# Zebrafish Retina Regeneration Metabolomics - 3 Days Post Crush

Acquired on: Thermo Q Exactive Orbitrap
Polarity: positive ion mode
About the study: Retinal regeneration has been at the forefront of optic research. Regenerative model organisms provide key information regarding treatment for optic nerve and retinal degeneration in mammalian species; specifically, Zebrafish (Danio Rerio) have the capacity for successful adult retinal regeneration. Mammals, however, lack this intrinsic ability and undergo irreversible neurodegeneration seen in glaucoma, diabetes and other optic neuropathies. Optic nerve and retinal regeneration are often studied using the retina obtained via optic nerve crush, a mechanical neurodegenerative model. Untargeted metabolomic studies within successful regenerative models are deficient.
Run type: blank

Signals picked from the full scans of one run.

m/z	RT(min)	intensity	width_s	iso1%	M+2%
222.185	12.52	2.8e4	14	-	-
208.169	12.52	2.5e4	17	-	-
217.112	12.54	3.4e4	18	-	-
291.252	12.54	2.3e4	6	-	-
127.075	12.56	5.1e4	62	-	-
166.086	12.56	3.2e4	57	-	-
211.133	12.56	2.7e4	34	-	-
110.020	12.59	3.3e4	46	-	-
187.096	12.59	2.9e4	26	-	-
145.954	12.61	3.7e4	119	-	-
327.078	12.61	3.0e4	72	-	-
154.990	12.61	2.9e4	18	-	-
202.144	12.61	2.9e4	12	-	-
227.127	12.61	2.7e4	9	-	-
213.148	12.63	3.4e4	10	-	-
136.076	12.63	2.8e4	12	-	-
225.109	12.64	3.2e4	29	-	-
193.122	12.64	2.9e4	19	-	-
185.117	12.68	5.8e4	26	-	-
512.415	12.68	3.5e4	68	-	-
187.133	12.68	3.0e4	21	-	-
302.269	12.68	2.5e4	8	-	-
171.063	12.68	2.2e4	7	-	-
614.483	12.70	3.1e4	49	-	-
137.060	12.70	2.7e4	24	-	-
110.060	12.70	2.5e4	8	-	-
148.088	12.70	2.5e4	10	-	-
345.180	12.73	2.7e4	6	-	-
251.164	12.75	3.4e4	112	-	-
213.148	12.75	3.3e4	6	-	-
297.239	12.75	3.1e4	58	-	-
550.217	12.75	2.5e4	8	-	-
122.060	12.77	3.1e4	19	-	-
192.998	12.77	2.8e4	14	-	-
306.272	12.77	2.7e4	10	-	-
145.133	12.77	2.6e4	17	-	-
90.064	12.77	2.5e4	9	-	-
140.107	12.78	2.9e4	15	-	-
127.075	12.80	4.8e4	34	-	-
227.164	12.80	2.9e4	25	-	-
285.298	12.80	2.6e4	12	-	-
151.075	12.82	2.6e4	8	-	-
130.050	12.82	2.4e4	12	-	-
663.453	12.83	3.3e4	105	-	-
310.235	12.83	3.1e4	31	-	-
332.279	12.83	2.9e4	13	-	-
283.263	12.83	2.8e4	12	-	-
240.232	12.83	2.8e4	12	-	-
115.112	12.85	3.0e4	8	-	-
213.148	12.85	2.9e4	5	-	-
224.185	12.85	2.2e4	10	-	-
176.126	12.87	3.5e4	150	-	-
113.133	12.87	2.1e4	6	-	-
240.131	12.90	3.6e4	217	-	-
144.102	12.90	3.3e4	114	-	-
213.148	12.90	3.0e4	5	-	-
250.177	12.90	2.3e4	9	-	-
201.123	12.92	3.0e4	34	-	-
556.441	12.92	2.8e4	14	-	-
298.082	12.94	3.0e4	12	-	-
81.045	12.94	2.5e4	8	-	-
114.111	12.94	2.4e4	8	-	-
196.170	12.94	2.4e4	10	-	-
97.040	12.96	2.5e4	9	-	-
159.100	12.96	2.2e4	7	-	-
179.143	12.97	3.4e4	40	-	-
90.064	12.99	3.0e4	18	-	-
299.258	12.99	2.9e4	36	-	-
152.082	12.99	2.8e4	8	-	-
345.180	13.01	2.7e4	10	-	-
614.483	13.03	3.1e4	18	-	-
263.970	13.03	2.9e4	28	-	-
170.154	13.03	2.7e4	14	-	-
140.962	13.03	2.5e4	9	-	-
213.148	13.04	3.3e4	7	-	-
252.188	13.04	3.0e4	107	-	-
214.253	13.04	2.7e4	8	-	-
217.159	13.08	2.9e4	32	-	-
213.148	13.10	3.1e4	8	-	-
97.040	13.11	3.2e4	31	-	-
82.066	13.11	2.8e4	20	-	-
145.133	13.11	2.5e4	15	-	-
334.303	13.13	4.3e4	161	-	-
254.211	13.15	3.6e4	162	-	-
128.951	13.15	2.8e4	30	-	-
194.190	13.15	2.7e4	4	-	-
313.882	13.15	2.5e4	9	-	-
122.099	13.17	3.1e4	6	-	-
227.128	13.17	2.9e4	5	-	-
371.315	13.17	2.6e4	9	-	-
158.117	13.18	3.2e4	43	-	-
108.045	13.18	3.1e4	17	-	-
550.217	13.18	3.1e4	17	-	-
122.060	13.18	3.1e4	20	-	-
138.103	13.18	2.8e4	15	-	-
81.045	13.18	2.5e4	8	-	-
211.133	13.20	2.9e4	19	-	-
103.095	13.20	2.8e4	14	-	-
150.091	13.20	2.8e4	39	-	-
212.164	13.20	2.6e4	9	-	-
330.008	13.22	3.5e4	23	-	-
131.070	13.22	3.1e4	121	-	-
537.164	13.22	2.8e4	44	-	-
143.070	13.22	2.8e4	7	-	-
240.232	13.24	2.4e4	8	-	-
213.148	13.25	3.9e4	9	-	-
200.201	13.25	3.9e4	97	-	-
236.172	13.25	3.6e4	298	-	-
227.164	13.25	3.3e4	20	-	-
332.279	13.25	2.6e4	20	-	-
201.123	13.25	2.6e4	15	-	-
180.159	13.27	3.3e4	10	-	-
225.109	13.27	2.6e4	10	-	-
239.200	13.29	3.7e4	27	-	-
327.078	13.29	2.8e4	15	-	-
208.169	13.31	3.3e4	36	-	-
154.123	13.31	3.2e4	55	-	-
187.133	13.31	2.9e4	18	-	-
426.324	13.32	4.4e4	152	-	-
179.143	13.32	3.0e4	8	-	-
129.110	13.32	2.8e4	17	-	-
222.185	13.32	2.5e4	20	-	-
139.050	13.34	2.5e4	8	-	-
182.154	13.36	3.7e4	114	-	-
122.099	13.36	3.3e4	10	-	-
156.063	13.36	2.9e4	10	-	-
208.944	13.36	2.9e4	53	-	-
187.096	13.36	2.7e4	12	-	-
244.190	13.38	3.5e4	107	-	-
388.254	13.38	2.8e4	18	-	-
214.253	13.38	2.4e4	5	-	-
213.148	13.39	3.1e4	8	-	-
127.075	13.41	4.8e4	13	-	-
90.064	13.41	2.5e4	10	-	-
298.082	13.45	3.1e4	21	-	-
108.045	13.45	2.8e4	8	-	-
151.075	13.45	2.6e4	30	-	-
115.131	13.45	2.3e4	4	-	-
152.100	13.46	4.0e4	137	-	-
198.087	13.46	3.6e4	135	-	-
251.200	13.46	3.4e4	159	-	-
137.060	13.46	3.1e4	16	-	-
200.164	13.46	3.0e4	50	-	-
196.169	13.46	2.9e4	17	-	-
180.159	13.46	2.6e4	9	-	-
107.073	13.48	3.0e4	9	-	-
123.044	13.48	2.3e4	12	-	-
263.970	13.50	2.8e4	9	-	-
212.164	13.50	2.6e4	6	-	-
210.979	13.52	3.7e4	127	-	-
224.149	13.52	3.4e4	86	-	-
217.159	13.52	3.2e4	41	-	-
130.123	13.52	2.7e4	6	-	-
166.086	13.52	2.7e4	9	-	-
90.055	13.52	2.6e4	17	-	-
251.164	13.53	3.2e4	25	-	-
82.066	13.53	2.8e4	28	-	-
345.180	13.53	2.7e4	24	-	-
131.070	13.55	3.3e4	15	-	-
271.226	13.55	3.2e4	31	-	-
222.185	13.55	3.1e4	7	-	-
213.148	13.57	3.6e4	15	-	-
127.075	13.59	4.7e4	17	-	-
198.185	13.59	3.3e4	103	-	-
323.080	13.59	3.3e4	57	-	-
198.221	13.59	3.2e4	23	-	-
313.881	13.59	2.8e4	9	-	-
371.315	13.59	2.6e4	34	-	-
108.045	13.60	3.3e4	9	-	-
138.102	13.60	2.9e4	18	-	-
98.072	13.62	3.1e4	31	-	-
310.235	13.62	2.9e4	28	-	-
97.102	13.62	2.8e4	8	-	-
113.133	13.62	2.5e4	14	-	-
200.164	13.64	3.4e4	4	-	-
447.346	13.64	2.9e4	9	-	-
306.300	13.65	3.6e4	150	-	-
179.143	13.65	3.5e4	14	-	-
141.164	13.65	3.1e4	191	-	-
177.139	13.65	2.9e4	13	-	-
269.174	13.67	3.9e4	194	-	-
110.060	13.67	3.9e4	82	-	-
187.133	13.67	3.2e4	15	-	-
238.216	13.67	3.1e4	14	-	-
332.279	13.67	2.9e4	17	-	-
205.158	13.69	4.0e4	88	-	-
174.992	13.69	3.9e4	25	-	-
304.066	13.69	3.6e4	19	-	-
208.944	13.69	3.3e4	8	-	-
116.096	13.69	2.9e4	19	-	-
388.253	13.69	2.9e4	30	-	-
123.044	13.69	2.8e4	7	-	-
200.201	13.71	3.6e4	9	-	-
448.337	13.71	2.7e4	9	-	-
214.253	13.71	2.7e4	13	-	-
151.148	13.72	3.0e4	5	-	-
293.195	13.72	2.5e4	9	-	-
272.185	13.74	4.0e4	44	-	-
213.148	13.74	3.5e4	19	-	-
436.254	13.74	3.0e4	41	-	-
